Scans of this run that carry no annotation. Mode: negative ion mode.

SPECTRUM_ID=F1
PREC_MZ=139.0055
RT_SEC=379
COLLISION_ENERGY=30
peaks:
mz:92.9230 ab:3
mz:96.9586 ab:100
mz:114.9515 ab:3
mz:139.0056 ab:23

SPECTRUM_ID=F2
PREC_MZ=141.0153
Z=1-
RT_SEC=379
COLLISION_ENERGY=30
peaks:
mz:106.0230 ab:100

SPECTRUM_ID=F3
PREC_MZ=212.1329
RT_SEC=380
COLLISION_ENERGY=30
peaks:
mz:92.0490 ab:28
mz:134.0266 ab:5
mz:136.0423 ab:22
mz:140.9999 ab:29
mz:146.0960 ab:48
mz:148.1116 ab:100
mz:156.0111 ab:22

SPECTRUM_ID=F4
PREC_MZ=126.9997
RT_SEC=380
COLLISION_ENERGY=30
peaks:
mz:77.6755 ab:96
mz:78.4412 ab:98
mz:80.4859 ab:100
mz:91.6967 ab:99

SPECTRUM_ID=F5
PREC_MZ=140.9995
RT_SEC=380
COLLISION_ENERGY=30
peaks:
mz:73.7261 ab:65
mz:86.7021 ab:79
mz:98.9544 ab:100

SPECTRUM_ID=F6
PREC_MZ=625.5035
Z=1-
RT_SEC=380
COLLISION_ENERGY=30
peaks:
mz:72.1469 ab:50
mz:72.4627 ab:51
mz:74.7678 ab:54
mz:88.1749 ab:60
mz:106.6126 ab:48
mz:149.2214 ab:59
mz:201.0893 ab:100
mz:301.6499 ab:67
mz:344.8532 ab:70
mz:565.5411 ab:88

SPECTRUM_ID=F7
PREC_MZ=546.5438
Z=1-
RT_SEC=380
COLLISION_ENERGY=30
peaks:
mz:264.2886 ab:100
mz:281.2483 ab:11
mz:299.2596 ab:3

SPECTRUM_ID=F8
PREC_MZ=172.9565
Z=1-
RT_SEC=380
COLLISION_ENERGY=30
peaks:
mz:154.9458 ab:100
mz:172.9565 ab:18

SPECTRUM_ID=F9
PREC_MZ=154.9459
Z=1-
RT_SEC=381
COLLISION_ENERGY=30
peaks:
mz:72.9917 ab:2
mz:154.9459 ab:100

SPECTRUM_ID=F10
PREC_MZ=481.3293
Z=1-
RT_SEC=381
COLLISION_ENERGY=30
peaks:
mz:199.2072 ab:22
mz:294.3232 ab:24
mz:304.2048 ab:88
mz:391.2312 ab:100

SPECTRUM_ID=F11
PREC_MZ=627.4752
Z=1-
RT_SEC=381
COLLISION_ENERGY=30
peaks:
mz:263.2827 ab:100
mz:304.1984 ab:35
mz:493.7958 ab:28
mz:522.7114 ab:28

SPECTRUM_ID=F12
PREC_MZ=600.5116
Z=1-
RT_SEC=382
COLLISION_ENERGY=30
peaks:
mz:96.0505 ab:88
mz:124.2108 ab:81
mz:128.0274 ab:98
mz:215.7714 ab:85
mz:302.4191 ab:100

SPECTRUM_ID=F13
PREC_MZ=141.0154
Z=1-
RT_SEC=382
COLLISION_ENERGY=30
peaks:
mz:72.3568 ab:84
mz:89.0346 ab:100
mz:96.1499 ab:99
mz:107.4632 ab:86

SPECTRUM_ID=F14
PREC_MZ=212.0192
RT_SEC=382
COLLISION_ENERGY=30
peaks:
mz:92.0490 ab:32
mz:134.0263 ab:6
mz:136.0422 ab:24
mz:140.9999 ab:36
mz:146.0960 ab:49
mz:148.1116 ab:100
mz:156.0113 ab:22

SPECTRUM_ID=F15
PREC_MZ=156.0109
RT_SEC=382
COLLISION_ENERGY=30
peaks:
mz:78.9718 ab:4
mz:79.9796 ab:2
mz:92.0490 ab:49
mz:156.0110 ab:100

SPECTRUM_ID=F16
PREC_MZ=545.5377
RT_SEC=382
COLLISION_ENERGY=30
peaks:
mz:95.0975 ab:2
mz:239.1323 ab:3
mz:263.2821 ab:100
mz:281.2474 ab:14
mz:313.3260 ab:3
mz:399.6841 ab:4
mz:424.8075 ab:3

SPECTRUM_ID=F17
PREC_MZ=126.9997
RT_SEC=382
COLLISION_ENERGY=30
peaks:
mz:76.1567 ab:88
mz:91.9858 ab:94
mz:104.3151 ab:89
mz:104.8838 ab:93
mz:115.7420 ab:100

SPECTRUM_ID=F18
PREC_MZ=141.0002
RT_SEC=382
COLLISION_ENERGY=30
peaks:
mz:72.1339 ab:95
mz:91.1781 ab:99
mz:125.2532 ab:86
mz:126.7861 ab:100

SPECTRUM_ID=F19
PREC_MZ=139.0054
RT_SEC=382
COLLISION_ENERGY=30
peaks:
mz:72.1055 ab:3
mz:84.5881 ab:3
mz:96.9585 ab:100
mz:139.0052 ab:31

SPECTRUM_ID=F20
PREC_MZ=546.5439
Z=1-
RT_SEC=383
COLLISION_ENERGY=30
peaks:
mz:263.2824 ab:3
mz:264.2885 ab:100
mz:281.2475 ab:13
mz:299.2592 ab:2

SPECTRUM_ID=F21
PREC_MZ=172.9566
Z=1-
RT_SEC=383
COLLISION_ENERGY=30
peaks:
mz:76.9686 ab:2
mz:154.9459 ab:100
mz:172.9565 ab:20

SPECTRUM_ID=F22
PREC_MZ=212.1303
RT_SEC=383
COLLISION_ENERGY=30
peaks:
mz:92.0490 ab:31
mz:136.0421 ab:23
mz:140.9999 ab:33
mz:146.0959 ab:49
mz:148.1116 ab:100
mz:156.0111 ab:23

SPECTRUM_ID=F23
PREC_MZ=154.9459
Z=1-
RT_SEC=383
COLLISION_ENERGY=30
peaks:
mz:72.9916 ab:4
mz:96.9482 ab:1
mz:154.9459 ab:100

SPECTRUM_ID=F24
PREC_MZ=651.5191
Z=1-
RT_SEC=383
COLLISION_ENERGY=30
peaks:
mz:72.8765 ab:59
mz:137.1727 ab:57
mz:137.9612 ab:54
mz:160.1817 ab:61
mz:165.9431 ab:55
mz:201.1916 ab:65
mz:201.2088 ab:100
mz:337.2273 ab:57
mz:344.2833 ab:62
mz:392.1913 ab:56
mz:397.3686 ab:58
mz:438.4423 ab:54
mz:454.4621 ab:54
mz:460.5027 ab:63
mz:504.4010 ab:60
mz:544.5358 ab:56
mz:625.4449 ab:59
mz:632.9772 ab:55

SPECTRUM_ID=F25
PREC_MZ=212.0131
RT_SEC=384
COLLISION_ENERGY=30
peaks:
mz:92.0490 ab:33
mz:134.0264 ab:5
mz:136.0422 ab:21
mz:141.0000 ab:31
mz:146.0960 ab:49
mz:148.1116 ab:100
mz:156.0108 ab:21
mz:199.2047 ab:5
mz:212.0113 ab:7

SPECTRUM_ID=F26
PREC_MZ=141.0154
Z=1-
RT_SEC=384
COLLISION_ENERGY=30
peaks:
mz:72.0452 ab:73
mz:127.3142 ab:100

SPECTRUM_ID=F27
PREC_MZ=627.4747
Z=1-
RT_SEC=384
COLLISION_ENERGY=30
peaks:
mz:196.9584 ab:100
mz:263.2818 ab:80
mz:304.2179 ab:38
mz:356.7470 ab:23
mz:520.4905 ab:25
mz:570.7258 ab:27

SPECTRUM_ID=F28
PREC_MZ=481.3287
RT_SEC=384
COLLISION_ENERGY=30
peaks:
mz:200.8444 ab:56
mz:222.2186 ab:56
mz:304.2139 ab:100
mz:391.2321 ab:84

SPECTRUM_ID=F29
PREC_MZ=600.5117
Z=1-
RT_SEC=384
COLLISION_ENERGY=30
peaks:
mz:73.0557 ab:84
mz:202.9451 ab:100
mz:217.2185 ab:88
mz:275.7828 ab:82
mz:279.9715 ab:78
mz:305.2107 ab:91
mz:353.2300 ab:93
mz:428.8448 ab:94

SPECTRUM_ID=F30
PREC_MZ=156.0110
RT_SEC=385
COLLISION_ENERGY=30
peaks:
mz:78.9718 ab:2
mz:79.9795 ab:4
mz:92.0490 ab:42
mz:156.0110 ab:100

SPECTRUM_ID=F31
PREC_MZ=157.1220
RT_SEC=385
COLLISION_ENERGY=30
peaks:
mz:71.0927 ab:3
mz:75.0071 ab:10
mz:93.0522 ab:3
mz:96.9745 ab:3
mz:98.9377 ab:21
mz:113.0954 ab:4
mz:113.9247 ab:71
mz:157.1219 ab:100

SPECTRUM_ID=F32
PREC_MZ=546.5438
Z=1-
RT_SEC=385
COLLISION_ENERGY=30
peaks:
mz:264.2639 ab:2
mz:264.2885 ab:100
mz:281.2479 ab:11

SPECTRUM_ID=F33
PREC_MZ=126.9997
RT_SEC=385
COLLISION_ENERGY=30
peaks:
mz:108.4663 ab:100

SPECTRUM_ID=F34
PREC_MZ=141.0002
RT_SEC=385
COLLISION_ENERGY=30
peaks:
mz:76.0255 ab:77
mz:78.0964 ab:89
mz:82.0317 ab:98
mz:85.1213 ab:77
mz:86.8882 ab:89
mz:87.9222 ab:82
mz:95.9993 ab:75
mz:96.8600 ab:93
mz:111.9400 ab:74
mz:122.0768 ab:84
mz:131.9507 ab:77
mz:135.8926 ab:100
mz:137.1525 ab:82

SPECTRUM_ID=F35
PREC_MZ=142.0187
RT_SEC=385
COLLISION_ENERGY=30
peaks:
mz:77.9255 ab:100
mz:94.7549 ab:72
mz:99.8255 ab:96
mz:108.9846 ab:82
mz:117.3498 ab:82
mz:120.5270 ab:78
mz:129.3016 ab:80

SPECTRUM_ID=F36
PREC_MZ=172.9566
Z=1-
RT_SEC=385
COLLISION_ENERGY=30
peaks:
mz:154.9458 ab:100
mz:172.9565 ab:19

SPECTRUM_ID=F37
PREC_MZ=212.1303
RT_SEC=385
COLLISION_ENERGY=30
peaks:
mz:92.0490 ab:30
mz:134.0262 ab:5
mz:136.0422 ab:22
mz:141.0000 ab:30
mz:146.0959 ab:42
mz:148.1116 ab:100
mz:156.0108 ab:19

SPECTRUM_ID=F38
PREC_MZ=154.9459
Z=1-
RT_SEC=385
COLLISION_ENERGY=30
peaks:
mz:72.9915 ab:4
mz:92.0481 ab:1
mz:154.9458 ab:100

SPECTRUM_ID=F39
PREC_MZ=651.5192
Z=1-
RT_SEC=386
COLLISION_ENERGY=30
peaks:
mz:103.9295 ab:89
mz:125.5454 ab:98
mz:158.2373 ab:100
mz:317.8020 ab:95
mz:352.0710 ab:93

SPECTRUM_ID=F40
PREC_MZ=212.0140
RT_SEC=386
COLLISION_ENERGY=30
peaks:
mz:92.0489 ab:31
mz:136.0422 ab:20
mz:141.0001 ab:36
mz:146.0960 ab:48
mz:148.1116 ab:100
mz:156.0108 ab:21

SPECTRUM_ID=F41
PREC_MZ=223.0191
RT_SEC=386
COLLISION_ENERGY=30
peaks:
mz:80.9459 ab:4
mz:91.0942 ab:3
mz:141.0154 ab:100
mz:159.0558 ab:3
mz:189.8755 ab:3
mz:195.0292 ab:3
mz:202.9344 ab:4

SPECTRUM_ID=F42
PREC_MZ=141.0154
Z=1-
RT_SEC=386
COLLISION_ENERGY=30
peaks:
mz:113.1983 ab:100
mz:132.1448 ab:99

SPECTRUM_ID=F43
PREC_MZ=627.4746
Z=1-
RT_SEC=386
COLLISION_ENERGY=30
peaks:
mz:83.1234 ab:72
mz:127.4443 ab:61
mz:201.0958 ab:100
mz:335.8504 ab:66

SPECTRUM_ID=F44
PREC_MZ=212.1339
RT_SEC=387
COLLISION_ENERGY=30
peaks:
mz:92.0490 ab:32
mz:134.0266 ab:5
mz:136.0421 ab:22
mz:141.0001 ab:29
mz:146.0959 ab:49
mz:148.1116 ab:100
mz:156.0110 ab:21

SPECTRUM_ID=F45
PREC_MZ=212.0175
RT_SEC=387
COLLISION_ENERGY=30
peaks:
mz:92.0490 ab:26
mz:136.0423 ab:20
mz:141.0000 ab:29
mz:146.0960 ab:47
mz:148.1116 ab:100
mz:156.0110 ab:22

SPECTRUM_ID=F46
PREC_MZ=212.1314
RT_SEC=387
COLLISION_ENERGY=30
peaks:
mz:92.0489 ab:32
mz:134.0267 ab:6
mz:136.0421 ab:24
mz:140.9999 ab:35
mz:146.0959 ab:50
mz:148.1116 ab:100
mz:156.0110 ab:23

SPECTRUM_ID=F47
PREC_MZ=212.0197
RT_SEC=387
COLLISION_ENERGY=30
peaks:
mz:92.0490 ab:32
mz:134.0263 ab:5
mz:136.0421 ab:20
mz:141.0000 ab:31
mz:146.0960 ab:46
mz:148.1116 ab:100
mz:156.0110 ab:22

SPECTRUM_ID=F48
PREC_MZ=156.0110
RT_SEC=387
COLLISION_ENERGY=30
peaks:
mz:78.9718 ab:2
mz:79.9797 ab:4
mz:92.0490 ab:47
mz:156.0110 ab:100

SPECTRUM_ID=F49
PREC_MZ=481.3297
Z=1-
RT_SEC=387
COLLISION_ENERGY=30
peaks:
mz:112.0968 ab:54
mz:142.8155 ab:57
mz:174.9676 ab:54
mz:208.2105 ab:58
mz:391.2346 ab:100

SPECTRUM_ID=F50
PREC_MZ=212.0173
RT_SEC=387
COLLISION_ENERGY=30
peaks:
mz:92.0489 ab:30
mz:134.0265 ab:7
mz:136.0421 ab:24
mz:141.0000 ab:32
mz:146.0960 ab:49
mz:148.1116 ab:100
mz:156.0111 ab:23

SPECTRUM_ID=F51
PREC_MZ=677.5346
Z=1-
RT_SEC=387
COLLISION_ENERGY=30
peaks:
mz:94.2575 ab:64
mz:100.8182 ab:65
mz:137.5018 ab:75
mz:159.6163 ab:70
mz:195.5617 ab:69
mz:202.9415 ab:100
mz:223.8726 ab:72
mz:231.1740 ab:61
mz:235.4471 ab:67

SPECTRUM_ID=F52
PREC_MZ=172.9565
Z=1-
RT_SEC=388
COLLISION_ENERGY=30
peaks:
mz:76.9684 ab:2
mz:154.9458 ab:100
mz:172.9565 ab:20

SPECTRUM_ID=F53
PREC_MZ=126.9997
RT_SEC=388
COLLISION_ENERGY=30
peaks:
mz:90.4743 ab:100
mz:100.5738 ab:97
mz:122.0458 ab:89

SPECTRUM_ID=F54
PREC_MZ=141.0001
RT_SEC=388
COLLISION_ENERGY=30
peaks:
mz:92.9289 ab:88
mz:98.9548 ab:100

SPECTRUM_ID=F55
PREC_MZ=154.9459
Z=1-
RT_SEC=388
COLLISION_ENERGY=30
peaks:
mz:72.9914 ab:3
mz:119.4610 ab:1
mz:154.9459 ab:100

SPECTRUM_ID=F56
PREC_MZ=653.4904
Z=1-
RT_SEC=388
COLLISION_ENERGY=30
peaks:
mz:72.7523 ab:55
mz:304.2156 ab:100
mz:321.8001 ab:58

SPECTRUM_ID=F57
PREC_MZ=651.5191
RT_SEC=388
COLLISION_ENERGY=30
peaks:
mz:146.7860 ab:88
mz:316.8257 ab:81
mz:631.8002 ab:100

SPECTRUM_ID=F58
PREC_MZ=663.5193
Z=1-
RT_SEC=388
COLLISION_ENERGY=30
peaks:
mz:71.9421 ab:56
mz:201.1931 ab:100
mz:201.2123 ab:78
mz:304.2202 ab:74

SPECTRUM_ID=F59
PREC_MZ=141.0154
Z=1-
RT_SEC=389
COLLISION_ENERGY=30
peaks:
mz:79.8143 ab:97
mz:118.7536 ab:100
mz:133.5767 ab:96

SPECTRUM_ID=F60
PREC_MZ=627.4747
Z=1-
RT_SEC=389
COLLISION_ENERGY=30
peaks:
mz:201.5051 ab:100
mz:212.4510 ab:61
mz:215.6045 ab:58
mz:232.4581 ab:61
mz:291.0381 ab:63

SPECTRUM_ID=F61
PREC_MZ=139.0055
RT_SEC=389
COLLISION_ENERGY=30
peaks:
mz:73.6538 ab:3
mz:83.2685 ab:3
mz:96.9585 ab:100
mz:100.7234 ab:3
mz:115.8148 ab:3
mz:139.0051 ab:25

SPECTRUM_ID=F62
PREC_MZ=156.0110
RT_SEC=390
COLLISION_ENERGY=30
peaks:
mz:78.9717 ab:4
mz:79.9794 ab:2
mz:92.0490 ab:48
mz:156.0110 ab:100

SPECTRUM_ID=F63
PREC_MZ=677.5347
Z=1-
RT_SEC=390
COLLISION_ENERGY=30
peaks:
mz:70.2350 ab:73
mz:175.1414 ab:85
mz:202.7466 ab:100
mz:260.1086 ab:84
mz:355.4501 ab:90

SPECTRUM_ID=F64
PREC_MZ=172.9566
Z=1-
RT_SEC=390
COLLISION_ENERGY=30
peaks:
mz:154.9458 ab:100
mz:172.9565 ab:20

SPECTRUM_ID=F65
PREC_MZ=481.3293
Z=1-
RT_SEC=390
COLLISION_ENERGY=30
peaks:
mz:145.8526 ab:57
mz:149.1293 ab:61
mz:202.9419 ab:79
mz:307.9342 ab:70
mz:391.2339 ab:100

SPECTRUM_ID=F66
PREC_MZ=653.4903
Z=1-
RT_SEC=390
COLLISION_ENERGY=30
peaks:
mz:120.0109 ab:77
mz:202.1498 ab:84
mz:203.8322 ab:100
mz:597.7227 ab:88

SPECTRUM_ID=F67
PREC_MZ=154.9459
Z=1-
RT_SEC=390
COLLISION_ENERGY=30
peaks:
mz:72.9916 ab:2
mz:73.0280 ab:1
mz:136.8653 ab:1
mz:154.9459 ab:100

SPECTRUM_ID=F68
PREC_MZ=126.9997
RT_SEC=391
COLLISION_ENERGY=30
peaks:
mz:78.9383 ab:87
mz:97.8933 ab:100

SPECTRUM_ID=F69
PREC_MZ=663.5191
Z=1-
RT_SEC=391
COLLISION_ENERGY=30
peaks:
mz:304.2104 ab:100
mz:445.2109 ab:82
mz:491.0658 ab:90
mz:511.2831 ab:80

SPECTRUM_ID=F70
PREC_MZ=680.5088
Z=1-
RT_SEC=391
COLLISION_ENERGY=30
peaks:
mz:118.3057 ab:74
mz:121.1357 ab:89
mz:163.4134 ab:72
mz:202.9382 ab:100
mz:621.0091 ab:78

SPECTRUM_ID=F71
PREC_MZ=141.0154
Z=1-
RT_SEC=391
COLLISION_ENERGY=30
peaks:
mz:116.1397 ab:94
mz:123.2985 ab:100
mz:124.9993 ab:83

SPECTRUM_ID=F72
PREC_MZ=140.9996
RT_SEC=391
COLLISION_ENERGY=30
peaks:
mz:71.9003 ab:71
mz:74.0808 ab:78
mz:75.9139 ab:70
mz:77.9114 ab:66
mz:77.9688 ab:76
mz:81.0043 ab:77
mz:82.0942 ab:81
mz:86.0683 ab:71
mz:90.8661 ab:73
mz:95.0054 ab:77
mz:96.0401 ab:83
mz:97.0233 ab:81
mz:98.9699 ab:72
mz:100.0300 ab:83
mz:102.9016 ab:82
mz:133.1711 ab:100
mz:137.9657 ab:75
mz:139.1066 ab:89

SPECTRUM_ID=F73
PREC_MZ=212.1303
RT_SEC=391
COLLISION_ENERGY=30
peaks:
mz:92.0489 ab:28
mz:134.0266 ab:7
mz:136.0419 ab:20
mz:140.9998 ab:30
mz:146.0960 ab:45
mz:148.1116 ab:100
mz:156.0110 ab:22

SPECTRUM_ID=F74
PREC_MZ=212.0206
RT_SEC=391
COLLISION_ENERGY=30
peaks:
mz:92.0490 ab:32
mz:134.0269 ab:6
mz:136.0423 ab:26
mz:140.9999 ab:36
mz:146.0959 ab:46
mz:148.1116 ab:100
mz:156.0112 ab:25

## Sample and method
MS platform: Thermo Q Exactive Plus Orbitrap
This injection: method: CSH, negative mode; run type: pooled QC; material: Jejunum
Dataset: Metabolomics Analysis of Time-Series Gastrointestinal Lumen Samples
